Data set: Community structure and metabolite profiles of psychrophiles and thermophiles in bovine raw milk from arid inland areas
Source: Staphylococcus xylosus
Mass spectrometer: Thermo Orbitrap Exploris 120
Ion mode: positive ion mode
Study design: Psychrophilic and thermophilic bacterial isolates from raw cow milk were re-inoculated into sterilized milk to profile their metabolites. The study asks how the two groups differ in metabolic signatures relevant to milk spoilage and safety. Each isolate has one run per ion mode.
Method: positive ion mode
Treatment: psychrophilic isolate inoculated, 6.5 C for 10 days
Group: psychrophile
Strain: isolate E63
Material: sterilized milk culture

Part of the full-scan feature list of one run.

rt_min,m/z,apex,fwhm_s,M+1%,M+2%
2.55,158.0966,4.4e4,14,-,-
2.61,114.0914,2.8e5,2,-,-
2.61,115.9642,1.1e5,8,10,-
2.64,126.9721,1.1e5,104,-,-
2.65,139.9824,3.4e5,134,-,-
2.65,158.9583,5.0e4,2,-,-
2.68,115.9642,1.1e5,3,-,-
2.68,136.0733,6.7e4,5,-,-
2.69,227.1757,9.7e4,4,13,-
2.70,130.0081,1.3e5,74,-,-
2.74,115.9642,1.1e5,4,-,-
2.77,114.9643,4.8e4,51,-,-
2.82,111.0203,3.1e5,24,-,-
2.82,128.9509,8.9e4,9,-,-
2.83,115.9642,1.1e5,4,12,-
2.86,167.0705,4.9e4,8,-,-
2.89,158.9583,4.9e4,3,-,-
2.92,115.9642,1.1e5,6,-,-
2.95,190.9933,1.7e5,159,-,-
2.97,253.1649,6.7e4,12,-,-
2.98,115.9642,9.8e4,6,-,-
3.01,167.9773,1.7e5,145,-,-
3.06,264.1885,7.3e4,12,-,-
3.14,102.0914,5.8e4,9,-,-
3.14,124.0870,1.2e5,8,-,-
3.15,293.6930,7.2e4,10,32,-
3.15,585.3754,5.3e4,12,-,-
3.18,115.9642,9.4e4,2,-,-
3.18,293.1913,2.0e5,11,-,-
3.19,169.0498,6.7e4,7,-,-
3.20,124.0870,1.3e5,4,-,-
3.21,130.1592,3.0e5,7,10,-
3.21,115.9642,9.0e4,6,-,-
3.27,124.0870,1.6e5,4,-,-
3.29,111.0203,3.2e5,4,-,-
3.30,163.0391,1.6e5,5,10,-
3.30,202.1804,1.7e5,6,12,-
3.31,223.1807,8.8e4,7,17,-
3.31,115.9641,8.8e4,2,-,-
3.31,202.0478,7.5e4,5,13,-
